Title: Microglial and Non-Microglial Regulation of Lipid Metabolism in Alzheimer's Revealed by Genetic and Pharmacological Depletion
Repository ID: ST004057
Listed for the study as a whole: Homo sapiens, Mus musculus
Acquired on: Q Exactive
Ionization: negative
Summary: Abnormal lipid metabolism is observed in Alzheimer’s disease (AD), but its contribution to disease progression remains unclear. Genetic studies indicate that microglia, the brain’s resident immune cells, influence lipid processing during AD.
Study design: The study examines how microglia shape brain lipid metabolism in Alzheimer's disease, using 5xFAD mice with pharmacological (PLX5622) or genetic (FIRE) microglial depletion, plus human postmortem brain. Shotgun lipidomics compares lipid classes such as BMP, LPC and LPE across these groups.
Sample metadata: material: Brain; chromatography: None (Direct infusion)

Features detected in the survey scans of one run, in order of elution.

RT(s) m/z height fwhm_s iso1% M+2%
153 904.926 3.4e4 3 - -
154 775.931 4.1e4 4 - -
154 772.581 3.5e4 7 - -
154 506.322 3.5e4 15 - -
155 852.524 3.9e4 8 - -
155 629.373 3.7e4 5 - -
155 810.596 3.3e4 4 - -
156 847.502 3.2e4 7 - -
156 890.680 3.1e4 10 - -
156 822.478 4.1e4 6 - -
157 833.518 4.8e4 14 - -
157 807.675 4.7e4 16 - -
157 685.587 4.3e4 13 - -
157 809.562 4.3e4 11 - -
157 886.441 4.3e4 22 - -
157 873.593 4.1e4 4 - -
157 770.932 3.8e4 8 - -
157 681.500 3.5e4 8 - -
157 903.520 3.5e4 4 - -
158 908.920 4.4e4 4 - -
158 923.609 3.0e4 7 - -
158 604.476 3.2e4 11 - -
158 591.400 2.8e4 4 - -
159 955.926 3.9e4 3 - -
159 987.916 3.3e4 4 - -
159 752.941 3.0e4 6 - -
159 585.123 4.2e4 10 - -
159 832.540 4.2e4 8 - -
159 970.937 3.9e4 4 - -
159 571.108 3.9e4 10 - -
159 874.649 3.8e4 21 - -
159 952.927 3.2e4 4 - -
159 758.566 3.1e4 6 - -
160 780.408 4.3e4 9 - -
160 916.506 3.9e4 5 - -
160 879.497 3.8e4 7 - -
160 685.550 3.7e4 4 - -
160 904.927 3.7e4 8 - -
160 848.563 3.5e4 4 - -
160 821.465 3.7e4 8 - -
161 921.925 4.7e4 13 - -
161 776.495 3.7e4 9 - -
162 944.507 4.7e4 15 - -
163 791.596 3.7e4 12 - -
163 676.945 2.9e4 8 - -
163 833.502 4.7e4 25 - -
163 681.500 4.4e4 3 - -
163 569.129 4.0e4 5 - -
163 732.551 3.9e4 5 - -
164 776.477 4.7e4 4 - -
164 809.562 4.5e4 12 - -
164 898.484 4.5e4 18 - -
164 872.633 4.3e4 6 - -
164 832.540 4.0e4 5 - -
164 889.668 3.7e4 14 - -
164 802.493 3.2e4 7 - -
164 858.924 2.9e4 4 - -
165 925.921 4.2e4 4 - -
165 877.668 4.3e4 18 - -
165 795.593 3.9e4 10 - -
166 626.948 3.6e4 4 - -
166 725.524 2.8e4 8 - -
166 879.497 4.1e4 18 - -
166 675.938 3.8e4 3 - -
166 688.946 3.0e4 5 - -
167 651.472 4.7e4 22 - -
167 900.482 4.4e4 23 - -
167 916.506 4.4e4 6 - -
167 730.562 4.3e4 7 - -
167 819.571 3.8e4 14 - -
167 758.566 3.2e4 3 - -
167 685.551 3.0e4 4 - -
168 681.500 4.7e4 3 - -
168 856.496 3.8e4 6 - -
170 848.562 4.2e4 6 - -
170 870.618 3.4e4 3 - -
171 987.916 3.8e4 6 - -
171 861.545 3.7e4 5 - -
171 754.548 4.2e4 6 - -
171 685.587 3.9e4 13 - -
171 613.493 3.4e4 7 - -
172 858.654 4.7e4 29 - -
172 604.948 4.6e4 13 - -
172 890.680 4.3e4 7 - -
172 925.920 3.3e4 4 - -
172 590.497 4.7e4 54 - -
172 780.408 4.1e4 6 - -
173 506.322 4.2e4 6 - -
173 874.603 3.1e4 3 - -
173 807.674 4.1e4 5 - -
173 898.505 4.1e4 10 - -
173 802.493 4.1e4 16 - -
173 835.605 3.1e4 5 - -
174 758.566 3.2e4 5 - -
174 656.572 4.8e4 26 - -
174 921.925 4.7e4 3 - -
174 893.617 4.6e4 7 - -
174 676.945 4.0e4 4 - -
174 783.568 3.6e4 12 - -
175 531.302 4.7e4 25 - -
175 821.466 4.3e4 6 - -
175 628.380 3.7e4 3 - -
175 902.635 3.5e4 5 - -
175 571.108 3.5e4 4 - -
175 851.588 3.3e4 3 - -
175 820.639 4.6e4 13 - -
175 916.506 4.2e4 10 - -
175 626.948 4.0e4 8 - -
175 874.649 3.7e4 3 - -
176 768.454 3.5e4 4 - -
177 781.513 4.7e4 17 - -
177 806.499 4.6e4 30 - -
177 876.482 3.8e4 3 - -
177 500.252 3.5e4 9 - -
177 952.928 3.9e4 14 - -
177 815.723 3.2e4 6 - -
177 569.129 2.9e4 5 - -
178 759.469 4.5e4 18 - -
178 772.580 4.3e4 4 - -
178 851.521 4.1e4 6 - -
178 730.562 3.8e4 8 - -
178 918.829 3.4e4 7 - -
178 849.593 4.5e4 32 - -
178 527.444 4.5e4 21 - -
178 889.668 3.3e4 3 - -
178 809.562 3.3e4 3 - -
179 753.559 3.8e4 3 - -
180 923.609 3.5e4 6 - -
180 780.408 4.2e4 12 - -
180 788.939 3.7e4 7 - -
181 886.441 3.3e4 7 - -
181 822.630 3.2e4 4 - -
181 936.915 4.6e4 2 - -
181 874.649 4.4e4 9 - -
181 823.540 4.2e4 16 - -
181 715.564 4.2e4 11 - -
181 955.926 4.1e4 6 - -
181 834.945 4.1e4 6 - -
181 807.675 3.9e4 6 - -
181 752.942 3.7e4 7 - -
182 747.431 4.4e4 10 - -
182 795.530 4.7e4 9 - -
182 776.477 3.7e4 6 - -
182 511.105 3.7e4 8 - -
182 567.443 3.3e4 5 - -
183 581.431 4.6e4 33 - -
183 889.668 3.6e4 7 - -
183 781.512 4.4e4 7 - -
183 681.500 4.4e4 19 - -
183 856.514 4.4e4 7 - -
183 702.541 4.2e4 16 - -
183 820.538 3.6e4 8 - -
184 724.429 4.0e4 3 - -
184 852.934 3.0e4 5 - -
184 833.501 4.5e4 3 - -
184 656.572 4.5e4 12 - -
184 819.571 4.1e4 14 - -
186 936.915 4.3e4 7 - -
186 772.581 4.0e4 6 - -
187 814.513 4.4e4 20 - -
187 888.932 3.9e4 10 - -
187 808.927 3.9e4 4 - -
187 629.373 3.8e4 9 - -
187 870.618 3.1e4 4 - -
187 613.493 3.0e4 3 - -
187 866.515 4.4e4 6 - -
187 916.507 4.1e4 13 - -
187 923.608 3.9e4 4 - -
187 641.525 3.6e4 5 - -
188 768.455 3.3e4 6 - -
188 824.351 3.0e4 5 - -
188 567.443 3.9e4 14 - -
188 890.681 3.6e4 5 - -
189 675.938 3.3e4 3 - -
190 988.839 3.4e4 3 - -
192 886.442 4.7e4 5 - -
192 753.559 4.4e4 3 - -
192 633.501 3.8e4 7 - -
192 874.649 3.3e4 4 - -
192 754.512 4.4e4 3 - -
192 845.606 3.7e4 5 - -
192 824.527 3.6e4 7 - -
192 852.524 2.6e4 5 - -
193 770.565 3.1e4 4 - -
194 898.505 4.4e4 9 - -
194 941.800 3.9e4 20 - -
194 838.536 4.3e4 5 - -
194 856.496 4.2e4 6 - -
194 631.541 3.6e4 10 - -
194 905.598 3.6e4 4 - -
194 511.105 3.6e4 12 - -
194 877.668 3.1e4 7 - -
195 970.936 4.5e4 18 - -
195 946.577 4.3e4 8 - -
195 746.556 4.1e4 15 - -
195 509.213 3.0e4 6 - -
195 820.537 2.8e4 5 - -
196 852.934 4.3e4 10 - -
196 702.541 4.2e4 5 - -
196 820.602 4.0e4 6 - -
196 772.579 3.8e4 5 - -
196 558.403 3.6e4 7 - -
196 670.939 4.2e4 10 - -
196 856.515 4.0e4 8 - -
196 988.839 4.0e4 16 - -
197 754.548 4.0e4 9 - -
197 936.915 4.1e4 8 - -
198 918.830 4.7e4 19 - -
199 902.948 3.9e4 5 - -
199 821.932 3.8e4 8 - -
199 680.572 3.7e4 4 - -
199 834.944 3.3e4 4 - -
200 783.529 4.6e4 3 - -
200 845.606 3.8e4 3 - -
200 741.500 3.5e4 5 - -
201 877.668 3.4e4 3 - -
201 824.351 3.1e4 2 - -
201 504.954 4.4e4 10 - -
202 880.604 3.6e4 3 - -
203 629.373 4.1e4 4 - -
203 893.615 4.0e4 4 - -
204 820.639 4.1e4 5 - -
204 585.124 3.6e4 7 - -
205 768.455 3.7e4 4 94 -
205 888.932 3.5e4 6 - -
205 936.916 4.7e4 9 - -
205 754.548 4.7e4 9 - -
205 821.465 4.7e4 10 - -
205 511.105 4.2e4 5 - -
205 832.540 3.8e4 9 - -
206 886.441 4.4e4 8 - -
206 506.322 4.1e4 12 - -
206 760.483 4.6e4 16 - -
206 856.496 4.4e4 12 - -
206 818.580 4.3e4 3 - -
206 753.559 4.3e4 5 - -
206 613.493 4.0e4 8 - -
206 821.932 3.3e4 4 - -
207 741.499 4.6e4 7 - -
207 923.608 4.6e4 9 - -
207 655.504 4.3e4 5 - -
207 944.506 4.1e4 3 - -
207 652.949 4.1e4 10 - -
207 872.516 3.8e4 7 - -
207 855.933 3.6e4 6 - -
208 908.636 4.7e4 17 - -
208 904.513 4.6e4 13 - -
209 844.484 3.6e4 3 - -
209 955.926 4.1e4 7 - -
209 900.482 3.2e4 12 - -
210 807.569 4.6e4 7 - -
210 751.425 4.3e4 13 - -
210 591.400 3.7e4 4 - -
210 848.562 3.7e4 4 - -
211 655.504 4.4e4 11 - -
211 866.500 4.3e4 11 - -
211 783.529 4.2e4 7 - -
211 902.634 3.6e4 9 - -
212 833.502 4.0e4 6 - -
212 879.497 3.8e4 4 - -
212 628.379 3.5e4 10 - -
212 870.617 3.0e4 6 - -
212 970.936 4.8e4 13 - -
212 776.495 4.4e4 4 - -
212 884.444 4.1e4 9 - -
213 770.566 4.7e4 9 - -
213 898.505 4.6e4 13 - -
213 888.932 3.9e4 10 - -
213 780.582 3.8e4 4 - -
214 814.719 4.3e4 3 - -
214 730.562 3.6e4 3 - -
214 819.571 4.6e4 10 - -
214 911.463 3.0e4 4 - -
215 788.939 4.2e4 7 - -
215 810.940 3.9e4 4 - -
215 918.925 3.5e4 5 - -
215 685.588 3.5e4 4 - -
215 837.472 3.4e4 3 - -
215 509.213 3.4e4 8 - -
215 504.954 3.2e4 5 - -
215 906.592 3.0e4 3 - -
215 886.441 2.9e4 4 - -
215 567.443 4.1e4 8 - -
215 785.486 4.0e4 2 - -
215 651.472 3.7e4 8 - -
216 855.933 3.6e4 9 - -
216 746.407 3.4e4 4 - -
216 752.941 3.3e4 5 - -
218 542.372 4.6e4 3 - -
218 680.571 4.5e4 16 - -
218 941.800 3.6e4 12 - -
218 571.108 3.5e4 5 - -
218 533.234 3.3e4 5 - -
219 806.500 4.7e4 4 - -
219 633.501 4.6e4 24 - -
219 781.568 4.6e4 4 - -
219 821.932 3.4e4 4 - -
219 768.953 3.2e4 4 - -
219 969.942 4.0e4 5 - -
220 916.506 4.1e4 6 - -
220 818.578 3.8e4 10 - -
220 702.541 3.7e4 4 - -
220 628.379 3.1e4 6 - -
221 820.639 3.3e4 4 - -
221 754.548 3.0e4 7 - -
221 872.516 4.5e4 11 - -
221 531.302 4.4e4 5 - -
221 876.482 3.9e4 7 - -
221 760.482 3.8e4 3 - -
221 843.590 3.6e4 4 - -
221 783.529 3.1e4 4 - -
222 866.515 3.4e4 4 - -
222 873.592 3.2e4 3 - -
222 780.408 3.0e4 3 - -
222 845.542 4.6e4 8 - -
222 879.497 4.1e4 6 - -
222 718.535 3.8e4 7 - -
222 814.512 3.5e4 7 - -
223 590.497 4.4e4 23 - -
223 511.105 4.3e4 27 - -
223 852.934 3.4e4 6 - -
223 810.940 3.3e4 4 - -
224 759.469 4.7e4 30 - -
224 845.606 4.4e4 5 - -
224 676.945 4.3e4 25 - -
224 848.562 4.0e4 4 - -
224 847.502 3.7e4 16 - -
225 955.926 4.8e4 12 - -
225 776.495 3.9e4 10 - -
225 877.668 3.8e4 7 - -
225 888.932 3.6e4 12 - -
225 685.587 3.2e4 2 - -
225 768.953 2.9e4 4 - -
225 821.465 4.6e4 5 - -
225 925.920 4.1e4 3 - -
227 730.561 4.4e4 5 - -
227 872.633 4.0e4 9 - -
227 604.476 3.8e4 6 - -
228 870.618 3.7e4 14 - -
228 845.543 2.9e4 6 - -
228 819.571 3.2e4 4 - -
228 523.228 2.8e4 5 - -
229 876.483 4.6e4 3 - -
229 865.667 3.8e4 3 - -
229 506.322 3.6e4 4 - -
229 898.505 3.4e4 3 - -
229 893.617 3.0e4 3 - -
229 531.302 4.1e4 7 - -
229 783.529 4.0e4 4 - -
229 685.587 3.6e4 7 - -
229 916.506 3.3e4 3 - -
229 824.350 3.1e4 7 - -
230 654.556 3.8e4 13 - -
231 571.108 4.0e4 4 - -
231 941.800 3.3e4 4 - -
233 875.924 4.4e4 9 - -
233 916.506 4.2e4 6 - -
233 585.123 4.6e4 10 - -
233 702.542 4.5e4 4 - -
234 850.519 4.4e4 4 - -
234 783.529 4.3e4 5 - -
234 872.589 4.1e4 4 - -
234 506.322 4.0e4 6 - -
234 746.407 3.6e4 8 - -
234 898.505 4.5e4 7 - -
235 759.936 4.1e4 4 - -
236 655.504 4.7e4 4 - -
236 884.469 3.2e4 5 - -
236 809.562 4.5e4 10 - -
236 675.938 3.7e4 5 - -
236 552.955 3.5e4 5 - -
236 810.941 3.5e4 5 - -
236 680.572 3.3e4 3 - -
237 776.477 3.0e4 6 - -
238 886.503 2.8e4 4 - -
